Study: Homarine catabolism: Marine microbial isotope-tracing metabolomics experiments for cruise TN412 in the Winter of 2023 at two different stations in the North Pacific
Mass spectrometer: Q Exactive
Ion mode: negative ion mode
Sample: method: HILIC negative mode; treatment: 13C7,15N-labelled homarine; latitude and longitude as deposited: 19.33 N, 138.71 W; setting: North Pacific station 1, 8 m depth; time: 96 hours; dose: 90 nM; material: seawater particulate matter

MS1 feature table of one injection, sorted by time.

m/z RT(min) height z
61.002 19.27 2.2e5 -
82.040 19.27 8.3e4 -
95.024 19.27 8.0e4 -
98.966 19.27 5.3e4 -
94.029 19.29 3.4e4 -
93.000 19.29 2.7e4 -
61.027 19.30 5.4e4 -
212.018 19.30 3.6e4 -
84.008 19.32 7.1e4 -
71.013 19.32 5.6e4 -
84.019 19.32 4.5e4 -
215.010 19.32 4.4e4 -
87.019 19.32 4.0e4 -
98.955 19.32 2.7e4 -
99.044 19.32 2.6e4 -
131.082 19.33 3.3e4 -
136.939 19.33 3.2e4 -
113.023 19.33 2.7e4 -
337.907 19.33 2.6e4 -
61.036 19.35 7.9e4 -
192.910 19.35 2.8e4 -
114.935 19.37 4.1e4 -
283.630 19.37 3.0e4 -
176.932 19.37 2.4e4 -
80.011 19.40 4.0e4 -
165.040 19.40 2.2e4 -
61.010 19.41 3.1e4 -
173.104 19.43 1.1e5 -
157.011 19.45 4.5e4 -
143.071 19.46 2.8e4 -
100.039 19.46 2.8e4 -
262.908 19.48 5.3e4 -
133.040 19.48 3.3e4 -
142.962 19.48 2.7e4 -
200.957 19.48 2.5e4 -
115.920 19.48 1.9e4 -
81.045 19.49 9.2e4 -
149.046 19.49 3.1e4 -
328.879 19.49 2.6e4 -
164.046 19.49 2.3e4 -
189.078 19.51 3.6e4 -
147.067 19.51 3.4e4 -
176.941 19.51 2.9e4 -
116.024 19.51 2.8e4 -
105.045 19.52 1.2e5 -
134.035 19.52 9.0e4 -
141.001 19.52 8.6e4 -
122.035 19.52 7.8e4 -
150.067 19.52 7.5e4 -
138.066 19.52 5.3e4 -
175.062 19.52 4.5e4 -
161.046 19.52 3.0e4 -
66.009 19.54 6.3e4 -
65.997 19.54 5.5e4 -
97.040 19.54 5.3e4 -
108.019 19.54 4.3e4 -
212.877 19.54 3.6e4 -
145.051 19.56 1.2e5 -
211.278 19.56 3.2e4 -
61.002 19.57 1.5e5 -
96.056 19.57 4.2e4 -
328.926 19.57 3.4e4 -
113.035 19.57 2.4e4 -
172.976 19.59 3.8e4 -
283.630 19.59 3.5e4 -
98.955 19.62 1.7e5 -
158.934 19.62 1.3e5 -
80.916 19.62 1.3e5 -
88.987 19.62 7.0e4 -
136.939 19.62 5.8e4 -
192.910 19.62 4.9e4 -
152.917 19.62 4.7e4 -
176.932 19.62 3.9e4 -
117.018 19.62 3.4e4 -
224.907 19.62 3.2e4 -
61.017 19.64 1.3e5 -
140.965 19.65 1.2e5 -
254.919 19.67 4.8e4 -
93.017 19.67 2.6e4 -
123.936 19.67 2.2e4 -
215.010 19.68 2.9e4 -
134.985 19.70 3.4e4 -
166.957 19.71 5.9e4 -
99.044 19.71 1.8e4 -
61.010 19.73 3.4e4 -
212.950 19.75 2.2e4 -
146.024 19.76 4.3e4 -
337.906 19.76 3.2e4 -
256.237 19.76 3.1e4 -
238.949 19.76 2.7e4 -
109.941 19.78 2.8e4 -
72.008 19.78 2.4e4 -
141.966 19.78 2.3e4 -
190.943 19.78 2.1e4 -
117.928 19.79 1.3e5 -
105.045 19.79 3.1e4 -
318.858 19.81 1.5e5 -
61.002 19.81 1.4e5 -
134.960 19.81 3.5e4 -
123.983 19.81 2.1e4 -
91.039 19.81 2.0e4 -
148.112 19.84 4.0e4 -
121.051 19.84 2.9e4 -
186.933 19.84 2.2e4 -
340.840 19.86 4.7e4 -
157.051 19.86 2.3e4 -
82.029 19.89 4.1e4 -
145.051 19.89 3.5e4 -
78.918 19.89 2.4e4 -
61.027 19.92 6.5e4 -
156.939 19.92 3.1e4 -
61.006 19.94 4.9e4 -
78.958 19.95 3.8e4 -
95.979 19.95 3.6e4 -
143.071 19.97 3.5e4 -
93.008 19.97 3.2e4 -
228.070 19.98 3.3e4 -
111.019 20.00 2.7e4 -
176.941 20.00 2.5e4 -
109.941 20.02 3.5e4 -
71.013 20.03 4.2e4 -
165.040 20.03 3.2e4 -
116.079 20.03 3.0e4 -
186.933 20.05 3.1e4 -
140.965 20.07 1.4e5 -
174.965 20.07 3.4e4 -
114.935 20.07 2.9e4 -
129.091 20.08 1.1e5 -
228.932 20.08 6.2e4 -
61.027 20.10 6.3e4 -
163.062 20.10 5.0e4 -
199.170 20.10 4.3e4 -
214.933 20.10 4.2e4 -
256.237 20.10 3.4e4 -
134.981 20.10 2.8e4 -
123.983 20.10 2.6e4 -
212.877 20.11 3.3e4 -
167.057 20.13 2.9e4 -
190.918 20.13 2.3e4 -
200.957 20.14 4.2e4 -
211.278 20.14 3.2e4 -
312.902 20.14 2.9e4 -
194.952 20.16 5.6e4 -
337.907 20.16 3.0e4 -
162.959 20.18 1.2e5 -
71.013 20.21 4.7e4 -
80.011 20.21 3.7e4 -
346.878 20.22 2.7e4 -
61.001 20.26 2.4e5 -
157.012 20.26 4.6e4 -
146.035 20.27 2.6e4 -
204.913 20.27 2.2e4 -
188.954 20.29 4.3e4 -
90.009 20.30 4.7e4 -
94.037 20.30 2.1e4 -
107.035 20.32 2.2e5 -
132.056 20.32 1.6e5 -
145.051 20.32 9.0e4 -
148.051 20.32 8.7e4 -
122.035 20.32 7.7e4 -
105.045 20.32 7.0e4 -
120.056 20.32 6.9e4 -
134.035 20.32 6.7e4 -
163.062 20.32 5.7e4 -
150.067 20.32 5.5e4 -
131.035 20.32 5.1e4 -
118.040 20.32 4.9e4 -
171.067 20.32 4.8e4 -
107.024 20.32 4.7e4 -
97.040 20.32 4.5e4 -
137.035 20.32 3.8e4 -
111.019 20.32 3.2e4 -
116.959 20.32 2.2e4 -
101.060 20.33 1.7e5 -
214.081 20.33 1.3e5 -
222.915 20.33 1.2e5 -
68.013 20.33 1.1e5 -
82.029 20.33 7.9e4 -
121.051 20.33 6.3e4 -
158.934 20.33 3.7e4 -
121.040 20.33 3.1e4 -
147.067 20.33 3.0e4 -
91.039 20.33 2.5e4 -
188.939 20.35 6.8e4 -
136.051 20.35 6.5e4 -
238.949 20.35 3.0e4 -
114.019 20.35 3.0e4 -
144.056 20.35 2.4e4 -
91.029 20.37 1.4e5 -
133.032 20.37 2.1e4 -
96.008 20.38 4.6e4 -
107.043 20.38 3.4e4 -
111.055 20.38 3.3e4 -
61.036 20.40 8.2e4 -
141.001 20.40 7.4e4 -
81.045 20.40 5.8e4 -
157.051 20.40 3.6e4 -
119.024 20.40 3.1e4 -
80.916 20.41 3.5e4 -
134.981 20.41 2.2e4 -
